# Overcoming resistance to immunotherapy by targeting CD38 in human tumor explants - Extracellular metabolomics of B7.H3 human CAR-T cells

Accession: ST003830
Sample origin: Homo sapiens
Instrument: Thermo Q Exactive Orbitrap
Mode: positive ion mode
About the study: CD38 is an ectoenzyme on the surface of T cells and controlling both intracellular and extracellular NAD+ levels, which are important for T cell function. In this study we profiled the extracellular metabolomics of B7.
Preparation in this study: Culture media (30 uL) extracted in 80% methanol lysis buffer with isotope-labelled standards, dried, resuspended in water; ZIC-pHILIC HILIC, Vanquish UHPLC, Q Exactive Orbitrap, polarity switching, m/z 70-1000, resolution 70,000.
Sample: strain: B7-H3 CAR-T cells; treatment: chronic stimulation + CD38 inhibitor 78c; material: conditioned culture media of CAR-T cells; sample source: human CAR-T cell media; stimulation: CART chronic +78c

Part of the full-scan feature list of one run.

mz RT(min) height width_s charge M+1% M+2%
310.176 7.43 4.7e5 24 - - -
128.954 7.43 4.1e5 10 - - -
310.113 7.43 3.4e5 13 - - -
116.105 7.45 3.7e6 10 - - -
257.077 7.45 4.3e5 17 - - -
142.134 7.45 4.2e5 46 - - -
116.057 7.47 1.8e6 17 - - -
304.103 7.47 7.2e5 33 - - -
327.158 7.49 9.4e5 24 - - -
211.106 7.51 5.1e5 8 - - -
378.140 7.53 1.7e6 13 1 24 -
269.074 7.53 6.1e5 15 - - -
182.092 7.54 2.0e6 16 - - -
184.061 7.54 1.0e6 16 - - -
275.087 7.54 7.7e5 29 - - -
146.081 7.56 2.8e6 5 - - -
212.103 7.56 1.0e6 17 - - -
169.134 7.56 4.4e5 22 - - -
160.043 7.56 3.8e5 28 - - -
126.092 7.56 3.7e5 14 - - -
170.129 7.58 1.3e6 22 - - -
578.129 7.58 9.3e5 17 - - -
598.115 7.58 7.0e5 20 - - -
113.035 7.58 6.1e5 8 - - -
182.066 7.58 6.1e5 13 - - -
224.111 7.58 3.9e5 9 - - -
77.039 7.58 3.8e5 10 - - -
631.049 7.58 3.4e5 18 - - -
257.124 7.60 8.7e5 17 - - -
182.149 7.60 7.1e5 16 - - -
165.047 7.60 7.1e5 5 - - -
137.073 7.60 4.6e5 10 - - -
109.065 7.60 4.5e5 13 - - -
219.134 7.60 3.7e5 16 - - -
366.116 7.62 1.5e6 14 - - -
285.058 7.62 1.4e6 17 - - -
91.054 7.62 1.3e6 13 - - -
107.049 7.62 1.0e6 12 - - -
95.049 7.62 8.2e5 12 - - -
184.072 7.62 8.0e5 22 - - -
164.071 7.62 7.8e5 15 - - -
170.085 7.62 6.5e5 5 - - -
173.082 7.62 6.2e5 13 - - -
160.076 7.62 5.6e5 13 - - -
160.108 7.62 5.1e5 10 - - -
288.203 7.62 4.8e5 7 - - -
154.050 7.62 4.5e5 16 - - -
144.081 7.62 3.7e5 8 - - -
674.306 7.62 3.6e5 20 - - -
130.068 7.64 2.9e6 10 - - -
183.078 7.64 2.0e6 13 - - -
226.045 7.64 1.5e6 16 - - -
115.039 7.64 1.3e6 16 - - -
228.098 7.64 8.5e5 25 - - -
206.082 7.64 8.0e5 15 - - -
144.096 7.64 7.6e5 10 - - -
103.054 7.64 7.0e5 14 - - -
367.050 7.64 6.8e5 18 - - -
599.109 7.64 3.9e5 18 - - -
207.124 7.64 3.6e5 31 - - -
173.056 7.64 3.5e5 24 - - -
277.089 7.64 3.4e5 12 - - -
281.113 7.64 3.3e5 10 - - -
444.150 7.66 2.9e6 14 1 22 -
191.106 7.66 2.5e6 12 - - -
137.060 7.66 2.1e6 12 - - -
127.076 7.66 1.6e6 14 - - -
126.103 7.66 1.6e6 16 - - -
223.108 7.66 1.4e6 15 - - -
156.074 7.66 1.4e6 13 - - -
150.076 7.66 1.3e6 15 - - -
171.090 7.66 1.3e6 15 - - -
100.076 7.66 1.1e6 14 - - -
218.102 7.66 8.2e5 9 - - -
123.041 7.66 7.6e5 67 - - -
188.071 7.66 6.4e5 35 - - -
381.137 7.66 5.9e5 23 - - -
289.073 7.66 4.6e5 10 - - -
109.101 7.66 4.5e5 64 - - -
101.069 7.66 4.1e5 8 - - -
260.059 7.66 3.9e5 14 - - -
382.090 7.66 3.8e5 8 - - -
129.092 7.66 3.6e5 14 - - -
597.113 7.68 3.0e6 17 - - -
150.058 7.68 1.9e6 43 - - -
182.068 7.68 8.4e5 9 - - -
300.123 7.68 6.7e5 10 - - -
613.085 7.68 3.6e5 21 - - -
136.040 7.68 3.5e5 14 - - -
226.180 7.68 3.3e5 46 - - -
619.093 7.70 3.8e5 17 - - -
171.077 7.72 2.3e6 15 - - -
182.093 7.72 1.1e6 13 - - -
153.066 7.72 7.6e5 18 - - -
202.217 7.72 6.9e5 78 - - -
152.047 7.72 6.7e5 86 - - -
420.213 7.72 5.3e5 14 - - -
300.134 7.72 3.6e5 18 - - -
286.103 7.72 3.6e5 21 - - -
416.095 7.72 3.6e5 22 - - -
